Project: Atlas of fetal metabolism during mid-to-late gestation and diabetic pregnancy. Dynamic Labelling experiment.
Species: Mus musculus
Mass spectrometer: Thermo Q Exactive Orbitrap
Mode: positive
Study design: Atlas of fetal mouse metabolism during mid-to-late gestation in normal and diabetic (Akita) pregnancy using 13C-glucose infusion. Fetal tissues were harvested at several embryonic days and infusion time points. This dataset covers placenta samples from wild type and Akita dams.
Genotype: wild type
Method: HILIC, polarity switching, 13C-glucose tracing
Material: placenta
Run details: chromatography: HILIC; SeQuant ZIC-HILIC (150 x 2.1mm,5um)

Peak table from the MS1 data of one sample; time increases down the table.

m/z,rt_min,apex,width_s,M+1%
228.2316,9.43,5.3e3,26,-
684.2536,9.49,8.1e4,26,31
667.2269,9.49,3.8e4,23,28
303.0464,9.49,1.7e4,26,-
346.1244,9.49,1.6e4,16,-
649.2162,9.49,1.6e4,26,-
878.6487,9.49,1.5e4,57,-
528.1050,9.49,1.3e4,16,-
592.0527,9.49,1.2e4,16,-
273.1468,9.49,1.2e4,16,-
122.0964,9.49,1.1e4,433,-
976.2776,9.49,1.0e4,46,-
342.1383,9.49,9.7e3,16,-
122.0268,9.49,7.7e3,16,-
546.0264,9.49,7.2e3,16,-
144.0476,9.49,7.1e3,16,-
181.0080,9.49,6.4e3,40,-
189.1231,9.49,6.1e3,16,-
215.1636,9.49,4.6e3,29,-
689.2089,9.54,8.5e4,29,30
422.0346,9.54,6.9e4,19,12
205.1182,9.54,6.7e4,16,-
584.0872,9.54,6.5e4,19,33
95.0858,9.54,5.2e4,356,-
350.2274,9.54,5.2e4,16,27
97.0288,9.54,4.0e4,23,-
551.9655,9.54,3.1e4,23,-
325.1118,9.54,3.1e4,26,-
356.2476,9.54,2.6e4,16,-
912.0030,9.54,2.2e4,13,-
567.9679,9.54,2.2e4,33,-
590.1071,9.54,1.7e4,16,-
274.9708,9.54,1.5e4,19,-
587.0973,9.54,1.5e4,16,-
618.4468,9.54,1.4e4,30,-
891.5564,9.54,1.3e4,30,-
676.1152,9.54,1.3e4,26,-
589.9493,9.54,1.3e4,19,-
212.1148,9.54,1.2e4,19,-
567.0602,9.54,1.2e4,16,-
292.9814,9.54,1.1e4,13,-
307.0319,9.54,8.7e3,13,-
809.0071,9.54,8.0e3,13,-
679.4939,9.54,7.0e3,30,-
589.0428,9.60,5.7e4,19,28
506.0972,9.60,5.7e4,23,18
117.1023,9.60,5.1e4,16,-
134.0446,9.60,4.5e4,30,-
732.3746,9.60,4.4e4,30,-
428.0780,9.60,4.1e4,16,-
426.9900,9.60,4.0e4,23,-
798.9541,9.60,3.7e4,43,-
366.0955,9.60,3.6e4,16,-
680.9235,9.60,3.6e4,37,-
732.2914,9.60,3.3e4,33,69
595.0622,9.60,1.9e4,26,-
265.0076,9.60,1.9e4,23,-
732.7924,9.60,1.9e4,20,-
204.1226,9.60,1.8e4,37,-
794.7434,9.60,1.6e4,19,-
878.5473,9.60,1.5e4,34,-
260.0522,9.60,1.4e4,19,-
798.5886,9.60,1.3e4,16,-
732.8755,9.60,1.2e4,17,-
130.1225,9.60,1.1e4,13,-
396.1673,9.60,5.3e3,13,-
239.1479,9.60,5.0e3,42,-
152.0564,9.65,7.2e4,23,-
617.9465,9.65,5.2e4,33,-
618.0717,9.65,4.9e4,30,-
706.2238,9.65,4.1e4,23,-
618.1972,9.65,3.7e4,30,-
799.0458,9.65,2.8e4,43,-
798.7721,9.65,2.3e4,50,-
878.7500,9.65,2.0e4,27,-
732.7086,9.65,1.9e4,23,-
611.0243,9.65,1.8e4,19,-
706.5100,9.65,1.5e4,30,-
386.2306,9.65,1.4e4,13,-
892.2876,9.65,1.4e4,30,-
231.0106,9.65,1.3e4,46,-
319.1603,9.65,1.2e4,13,-
953.0921,9.65,1.1e4,34,-
179.0480,9.65,1.1e4,27,-
878.4453,9.65,1.0e4,20,135
976.3893,9.65,8.9e3,27,-
870.3041,9.65,7.9e3,41,-
988.3102,9.65,6.7e3,20,-
192.0320,9.65,6.2e3,13,-
146.0267,9.65,4.9e3,16,-
386.0459,9.71,4.3e4,20,-
617.8213,9.71,3.7e4,27,66
798.8637,9.71,3.3e4,40,-
732.4583,9.71,3.1e4,33,-
706.0804,9.71,3.0e4,33,-
705.9368,9.71,2.6e4,30,-
706.3667,9.71,2.5e4,33,-
100.1123,9.71,2.2e4,27,-
732.2080,9.71,2.1e4,43,170
878.8488,9.71,1.8e4,30,-
799.2263,9.71,1.8e4,40,-
617.6957,9.71,1.5e4,33,-
176.0372,9.71,1.5e4,17,-
681.6394,9.71,1.3e4,31,-
976.0544,9.71,1.2e4,23,-
976.1643,9.71,1.0e4,24,-
405.1601,9.71,9.8e3,13,-
810.9595,9.71,8.7e3,40,-
810.3213,9.71,8.6e3,33,-
247.0933,9.71,8.3e3,30,-
823.4251,9.71,8.1e3,30,155
221.1489,9.76,5.6e4,17,-
681.2102,9.76,4.4e4,34,-
199.0321,9.76,2.1e4,17,-
538.0813,9.76,2.1e4,13,-
112.1081,9.76,2.0e4,84,-
681.4968,9.76,2.0e4,24,-
596.3101,9.76,1.9e4,34,-
743.1289,9.76,1.8e4,34,-
823.5921,9.76,1.6e4,30,-
298.9921,9.76,1.4e4,14,-
743.2126,9.76,1.3e4,43,-
799.3202,9.76,1.3e4,26,-
596.4349,9.76,1.2e4,27,-
465.0495,9.76,1.2e4,14,-
594.6837,9.76,1.1e4,37,-
404.0941,9.76,1.1e4,13,-
602.1413,9.76,1.1e4,14,-
810.4137,9.76,1.1e4,54,-
953.2925,9.76,9.9e3,37,-
594.8089,9.76,9.8e3,27,-
810.8690,9.76,9.7e3,40,-
339.0131,9.76,8.3e3,28,-
891.3534,9.76,7.8e3,24,-
891.4552,9.76,7.2e3,37,-
596.5603,9.76,6.7e3,24,-
594.5579,9.76,6.5e3,37,-
127.0389,9.82,8.2e4,21,18
225.0152,9.82,5.8e4,21,27
248.0759,9.82,4.7e4,17,-
681.0670,9.82,4.1e4,37,-
289.0380,9.82,3.9e4,21,-
375.1133,9.82,3.7e4,21,-
596.0597,9.82,3.6e4,34,-
286.0282,9.82,3.6e4,21,-
305.0000,9.82,3.4e4,21,-
298.0517,9.82,3.1e4,17,-
681.3540,9.82,2.9e4,34,-
207.0049,9.82,2.8e4,21,-
133.0589,9.82,2.5e4,24,-
810.5050,9.82,2.3e4,37,-
596.1850,9.82,2.3e4,41,-
810.5954,9.82,2.3e4,53,-
799.1361,9.82,2.2e4,30,-
794.2427,9.82,1.9e4,17,72
810.7774,9.82,1.7e4,30,-
360.9950,9.82,1.7e4,17,-
231.0354,9.82,1.6e4,14,-
484.2749,9.82,1.6e4,14,-
140.0105,9.82,1.6e4,24,-
810.6876,9.82,1.6e4,37,-
228.0253,9.82,1.5e4,17,-
680.7802,9.82,1.5e4,37,-
278.0629,9.82,1.4e4,17,-
334.1233,9.82,1.4e4,21,-
471.0575,9.82,1.2e4,14,-
494.1049,9.82,1.2e4,14,-
742.9624,9.82,1.2e4,30,94
249.0460,9.82,9.8e3,14,-
362.1181,9.82,9.5e3,14,-
364.1338,9.82,7.3e3,14,-
953.4905,9.82,7.2e3,21,-
676.2705,9.82,7.1e3,20,-
96.0892,9.82,6.5e3,58,-
264.0467,9.82,6.5e3,20,-
290.1450,9.88,8.2e4,14,-
262.1388,9.88,6.5e4,17,-
147.1125,9.88,3.6e4,38,-
145.0969,9.88,3.2e4,28,-
794.4106,9.88,1.7e4,34,-
891.6535,9.88,9.8e3,41,-
213.0246,9.88,9.4e3,14,-
333.0571,9.88,7.8e3,21,-
206.1516,9.94,8.6e4,18,21
664.7833,9.94,8.4e4,24,75
304.1605,9.94,8.2e4,14,13
744.0802,9.94,6.5e4,21,24
265.0553,9.94,3.6e4,28,-
212.1382,9.94,2.2e4,28,-
204.1471,9.94,2.1e4,17,-
158.1285,9.94,1.2e4,14,-
743.0447,9.94,1.1e4,27,131
148.0601,9.99,9.4e4,24,8
186.9999,9.99,8.7e4,21,8
142.9478,9.99,7.4e4,48,-
86.0604,9.99,6.3e4,24,-
140.9945,9.99,5.6e4,21,-
851.2610,9.99,5.1e4,24,34
846.3059,9.99,3.5e4,24,45
190.0100,9.99,2.8e4,21,-
